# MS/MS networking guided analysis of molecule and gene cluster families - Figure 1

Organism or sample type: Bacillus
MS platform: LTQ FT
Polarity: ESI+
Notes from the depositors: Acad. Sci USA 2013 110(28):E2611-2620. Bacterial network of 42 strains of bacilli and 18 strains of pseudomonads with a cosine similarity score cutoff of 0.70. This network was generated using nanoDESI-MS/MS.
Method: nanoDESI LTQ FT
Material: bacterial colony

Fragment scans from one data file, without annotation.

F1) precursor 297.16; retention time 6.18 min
- 279.2283 : 1.00
- 278.1109 : 0.93
- 164.1894 : 0.42
- 162.1845 : 0.29
- 280.1158 : 0.22
- 250.1463 : 0.19
- 251.2000 : 0.19
- 261.1920 : 0.19
- 260.2256 : 0.16
- 225.2155 : 0.16
- 136.0370 : 0.14
- 226.1253 : 0.14
- 266.1430 : 0.12
- 236.1620 : 0.12

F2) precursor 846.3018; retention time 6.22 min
- 827.3275 : 1.00
- 828.2625 : 0.97
- 714.9492 : 0.29
- 671.4805 : 0.28
- 829.4823 : 0.25
- 784.5248 : 0.24
- 826.3314 : 0.24
- 835.2047 : 0.23
- 684.1618 : 0.23
- 699.4023 : 0.22
- 788.0132 : 0.21
- 679.4042 : 0.21
- 683.1722 : 0.20
- 585.5073 : 0.20

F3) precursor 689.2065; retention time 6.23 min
- 527.2612 : 1.00
- 629.2735 : 0.60
- 509.2110 : 0.59
- 347.1847 : 0.31
- 365.2517 : 0.25
- 671.3228 : 0.17
- 630.4111 : 0.16
- 528.3920 : 0.15
- 510.1934 : 0.13
- 467.3637 : 0.08
- 672.3433 : 0.07
- 569.3068 : 0.07
- 670.6592 : 0.04
- 348.2808 : 0.03

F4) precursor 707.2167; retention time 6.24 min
- 687.3531 : 1.00
- 686.3386 : 0.75
- 533.0810 : 0.47
- 685.2852 : 0.39
- 366.2901 : 0.31
- 688.4010 : 0.29
- 543.2403 : 0.28
- 534.0999 : 0.18
- 362.1885 : 0.18
- 365.3175 : 0.17
- 525.2535 : 0.17
- 660.3080 : 0.16
- 363.1277 : 0.16
- 645.2803 : 0.15

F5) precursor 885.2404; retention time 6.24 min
- 867.3666 : 1.00
- 543.2648 : 0.89
- 868.4943 : 0.84
- 866.3701 : 0.73
- 691.4087 : 0.67
- 674.3218 : 0.37
- 542.0530 : 0.34
- 764.2438 : 0.30
- 689.4144 : 0.29
- 673.4484 : 0.28
- 849.0475 : 0.26
- 842.3698 : 0.26
- 657.4999 : 0.25
- 791.4171 : 0.24

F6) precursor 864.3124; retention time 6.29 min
- 642.3323 : 1.00
- 847.4620 : 0.94
- 773.3931 : 0.87
- 684.3788 : 0.64
- 640.5190 : 0.26
- 585.3770 : 0.19
- 666.3984 : 0.18
- 603.5315 : 0.18
- 550.3420 : 0.15
- 846.3143 : 0.15
- 656.3732 : 0.13
- 845.3545 : 0.11
- 683.6233 : 0.10
- 592.3773 : 0.08

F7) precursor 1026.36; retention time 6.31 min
- 1009.5591 : 1.00
- 804.4254 : 0.57
- 1008.4630 : 0.56
- 1007.4430 : 0.50
- 935.3594 : 0.45
- 1006.7654 : 0.36
- 846.4418 : 0.32
- 802.5710 : 0.26
- 924.5784 : 0.23
- 851.5485 : 0.19
- 997.5625 : 0.17
- 893.5437 : 0.17
- 904.7145 : 0.16
- 651.3381 : 0.16

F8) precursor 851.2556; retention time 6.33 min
- 689.2693 : 1.00
- 791.2930 : 0.77
- 671.2765 : 0.56
- 527.2218 : 0.54
- 509.2766 : 0.47
- 690.2911 : 0.21
- 792.3867 : 0.21
- 347.1936 : 0.15
- 672.3307 : 0.12
- 833.3557 : 0.12
- 528.3097 : 0.11
- 731.2971 : 0.09
- 629.3170 : 0.07
- 365.2092 : 0.06

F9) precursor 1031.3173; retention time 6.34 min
- 970.3031 : 1.00
- 527.2880 : 0.61
- 971.3657 : 0.45
- 707.5668 : 0.41
- 868.1945 : 0.40
- 1012.5580 : 0.40
- 786.4994 : 0.39
- 800.6749 : 0.25
- 969.6793 : 0.23
- 994.4703 : 0.22
- 688.6335 : 0.21
- 869.3944 : 0.21
- 1013.4690 : 0.20
- 706.2739 : 0.18

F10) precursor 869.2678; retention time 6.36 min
- 642.3926 : 1.00
- 847.4891 : 0.85
- 773.4266 : 0.59
- 684.4292 : 0.58
- 640.3869 : 0.36
- 666.4320 : 0.21
- 848.4773 : 0.21
- 807.3021 : 0.20
- 643.2582 : 0.17
- 603.4499 : 0.16
- 865.7921 : 0.15
- 774.5392 : 0.13
- 849.4363 : 0.12
- 585.4999 : 0.12

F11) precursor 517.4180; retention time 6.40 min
- 499.3618 : 1.00
- 498.2931 : 0.68
- 507.5118 : 0.57
- 345.2959 : 0.51
- 435.4190 : 0.49
- 500.3694 : 0.37
- 426.2479 : 0.30
- 354.3035 : 0.27
- 473.3760 : 0.20
- 427.0750 : 0.18
- 486.2704 : 0.18
- 508.9900 : 0.17
- 480.3392 : 0.15
- 481.3505 : 0.15

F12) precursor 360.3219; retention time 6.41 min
- 342.2169 : 1.00
- 341.2674 : 0.78
- 325.2185 : 0.61
- 343.3317 : 0.48
- 253.1709 : 0.35
- 351.8067 : 0.33
- 180.0570 : 0.30
- 350.7871 : 0.29
- 181.0815 : 0.29
- 350.0912 : 0.26
- 182.0900 : 0.25
- 245.2960 : 0.22
- 229.2065 : 0.22
- 288.0784 : 0.17
